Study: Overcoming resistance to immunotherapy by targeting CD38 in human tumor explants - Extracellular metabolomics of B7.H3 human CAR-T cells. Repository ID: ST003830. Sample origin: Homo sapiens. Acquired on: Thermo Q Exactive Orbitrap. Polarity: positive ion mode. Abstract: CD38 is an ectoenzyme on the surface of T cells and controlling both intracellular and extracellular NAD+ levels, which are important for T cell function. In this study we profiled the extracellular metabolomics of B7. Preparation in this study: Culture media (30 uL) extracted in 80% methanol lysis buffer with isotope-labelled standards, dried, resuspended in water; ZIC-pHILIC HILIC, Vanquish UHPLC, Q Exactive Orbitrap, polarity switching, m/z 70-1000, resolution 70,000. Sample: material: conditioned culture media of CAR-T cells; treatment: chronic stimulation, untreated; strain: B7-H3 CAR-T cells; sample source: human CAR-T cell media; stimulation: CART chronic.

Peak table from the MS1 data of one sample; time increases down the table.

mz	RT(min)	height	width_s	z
301.216	1.80	8.0e5	12	-
596.365	1.80	7.9e5	9	1
453.168	1.80	7.2e5	15	-
383.219	1.80	7.1e5	14	1
460.270	1.80	6.8e5	15	1
343.188	1.80	4.5e5	12	-
442.338	1.80	4.4e5	13	-
535.217	1.80	4.3e5	12	-
369.263	1.80	4.2e5	14	-
98.071	1.82	1.8e6	5	-
105.034	1.82	1.7e6	15	1
137.082	1.82	1.7e6	5	-
140.082	1.82	1.5e6	5	-
101.071	1.82	1.1e6	5	-
151.098	1.82	1.0e6	5	-
154.098	1.82	1.0e6	5	-
179.093	1.82	8.2e5	5	-
97.076	1.82	8.2e5	5	-
487.281	1.82	6.6e5	12	-
163.098	1.82	6.4e5	7	-
473.265	1.82	5.9e5	14	1
297.243	1.82	5.9e5	13	-
303.232	1.82	5.5e5	15	-
127.087	1.82	4.6e5	10	-
164.093	1.82	4.1e5	7	-
171.138	1.82	4.1e5	9	-
329.269	1.82	3.7e5	13	-
343.227	1.84	9.3e5	12	1
319.227	1.84	8.6e5	12	1
384.296	1.84	6.8e5	10	-
359.221	1.84	6.7e5	12	1
325.216	1.84	6.6e5	13	-
321.242	1.84	5.7e5	14	-
317.211	1.84	5.6e5	12	-
290.171	1.84	5.2e5	8	-
321.144	1.84	5.1e5	7	-
341.211	1.84	4.7e5	9	-
267.196	1.84	4.7e5	12	-
271.227	1.84	4.5e5	13	-
354.264	1.84	4.2e5	12	-
634.375	1.84	4.2e5	14	-
522.357	1.84	4.1e5	10	-
396.202	1.84	3.9e5	10	-
385.236	1.84	3.8e5	9	-
279.232	1.84	3.8e5	12	-
249.185	1.84	3.6e5	9	-
106.014	1.86	3.4e6	10	-
162.076	1.86	2.4e6	10	-
316.212	1.86	1.8e6	12	-
335.221	1.86	7.5e5	9	-
361.237	1.86	6.1e5	12	-
337.237	1.86	5.9e5	10	-
276.196	1.86	5.7e5	10	-
351.180	1.86	5.1e5	9	-
147.040	1.86	5.0e5	10	-
280.137	1.86	4.9e5	10	-
235.165	1.86	4.9e5	9	-
357.205	1.86	4.4e5	10	-
299.201	1.86	3.8e5	12	-
240.121	1.86	3.7e5	10	-
238.180	1.88	7.1e5	8	-
269.211	1.88	6.8e5	10	-
379.249	1.88	5.2e5	10	-
235.154	1.88	5.1e5	6	-
331.248	1.90	1.5e6	9	-
192.139	1.90	1.5e6	8	-
295.227	1.90	1.4e6	22	1
353.230	1.90	1.2e6	8	-
313.237	1.90	9.2e5	9	-
239.128	1.90	8.8e5	8	-
296.131	1.90	7.7e5	7	-
269.139	1.90	5.5e5	7	-
101.060	1.90	5.4e5	8	-
377.231	1.90	4.9e5	9	-
368.259	1.90	4.2e5	12	-
608.386	1.92	2.5e6	13	1
309.227	1.92	1.5e6	7	-
180.066	1.92	1.1e6	6	-
606.345	1.92	1.0e6	16	-
113.060	1.92	9.3e5	6	-
390.072	1.92	7.4e5	5	-
163.133	1.92	7.3e5	8	-
357.236	1.92	7.2e5	9	-
295.118	1.92	6.3e5	18	-
207.160	1.92	4.9e5	5	-
326.254	1.92	3.9e5	6	-
251.185	1.94	2.6e6	9	-
517.332	1.94	2.3e6	11	1
652.412	1.94	1.8e6	11	-
496.341	1.94	1.7e6	20	-
279.134	1.94	1.1e6	7	-
249.160	1.94	9.4e5	13	-
380.164	1.96	2.5e6	17	-
379.070	1.96	1.8e6	17	-
464.283	1.96	1.7e6	13	1
482.294	1.96	1.2e6	6	-
713.169	1.98	1.1e6	13	-
130.065	1.98	6.2e5	13	-
159.092	1.98	5.7e5	10	-
669.205	2.00	3.5e6	9	1
564.359	2.00	3.3e6	11	-
161.040	2.00	3.3e6	10	-
76.798	2.00	2.9e6	8	-
505.212	2.00	2.5e6	8	-
510.171	2.00	2.4e6	5	-
83.775	2.00	2.1e6	10	-
87.026	2.00	1.6e6	7	-
76.797	2.00	1.6e6	9	-
696.438	2.00	1.5e6	17	-
393.160	2.00	1.4e6	10	-
115.037	2.00	9.5e5	11	-
76.909	2.00	7.6e5	8	-
70.065	2.00	6.1e5	8	-
686.232	2.02	3.7e6	8	1
398.115	2.02	3.7e6	13	1
198.053	2.02	2.6e6	10	-
177.068	2.02	2.4e6	11	-
217.064	2.02	2.1e6	10	-
100.021	2.02	1.8e6	7	-
120.081	2.02	1.8e6	7	-
313.098	2.02	1.4e6	9	-
500.305	2.02	1.3e6	15	-
439.173	2.02	1.2e6	13	-
182.025	2.02	1.2e6	10	-
148.076	2.02	9.5e5	10	-
91.735	2.02	5.3e5	10	-
91.053	2.03	4.0e6	10	-
335.139	2.03	2.0e6	10	-
302.114	2.05	2.7e6	14	-
291.116	2.05	1.0e6	9	-
237.196	2.05	6.7e5	47	-
89.271	2.05	4.3e5	8	-
301.285	2.07	3.5e6	10	-
160.097	2.07	2.1e6	11	-
307.166	2.07	1.3e6	6	-
472.304	2.07	7.0e5	7	-
240.232	2.07	6.7e5	8	-
128.053	2.09	2.9e6	8	-
174.058	2.09	2.8e6	10	-
450.322	2.09	2.6e6	11	1
414.301	2.09	1.9e6	10	-
665.208	2.09	1.5e6	5	-
371.227	2.09	1.4e6	7	-
263.121	2.09	1.4e6	9	-
367.176	2.09	1.4e6	8	-
136.076	2.09	1.2e6	50	-
252.098	2.09	1.1e6	7	-
375.098	2.09	9.6e5	15	-
257.128	2.09	7.2e5	9	-
353.048	2.11	3.6e6	7	1
432.311	2.11	2.5e6	11	1
199.097	2.11	2.4e6	8	-
226.180	2.11	2.3e6	7	-
347.083	2.11	2.2e6	8	-
151.123	2.11	1.8e6	10	-
329.093	2.11	1.4e6	19	-
617.246	2.11	1.4e6	5	-
343.295	2.11	1.4e6	15	-
245.103	2.11	1.3e6	15	-
244.191	2.11	1.2e6	8	-
263.139	2.11	1.1e6	8	-
177.102	2.11	8.4e5	9	-
231.149	2.11	7.5e5	16	-
193.144	2.13	2.6e6	7	-
533.327	2.13	1.6e6	8	1
212.128	2.13	1.2e6	11	-
193.061	2.13	1.0e6	7	-
467.349	2.13	7.2e5	6	-
234.160	2.13	3.9e5	5	-
151.050	2.15	1.9e6	7	-
280.166	2.15	1.9e6	11	-
232.108	2.15	1.6e6	10	-
135.102	2.15	1.6e6	6	-
230.093	2.15	1.4e6	9	-
368.095	2.15	8.5e5	6	-
273.254	2.15	7.6e5	8	-
449.136	2.15	7.4e5	6	-
267.159	2.15	6.9e5	8	-
578.339	2.15	6.6e5	5	-
211.144	2.15	6.4e5	9	-
271.117	2.15	6.4e5	7	-
274.119	2.15	5.8e5	13	-
261.106	2.15	5.1e5	5	-
622.364	2.15	4.0e5	7	-
229.109	2.15	3.6e5	10	-
251.176	2.17	3.4e6	8	1
253.144	2.17	2.1e6	7	-
212.101	2.17	1.7e6	7	-
321.091	2.17	1.6e6	7	-
156.139	2.17	1.3e6	9	-
231.124	2.17	1.3e6	9	-
166.134	2.17	9.7e5	6	-
217.109	2.17	9.0e5	13	-
212.165	2.17	8.6e5	5	-
510.320	2.17	7.7e5	5	-
326.135	2.17	6.9e5	13	-
373.083	2.17	5.9e5	7	-
330.146	2.17	5.6e5	9	-
786.599	2.17	5.4e5	7	-
126.092	2.17	4.9e5	21	-
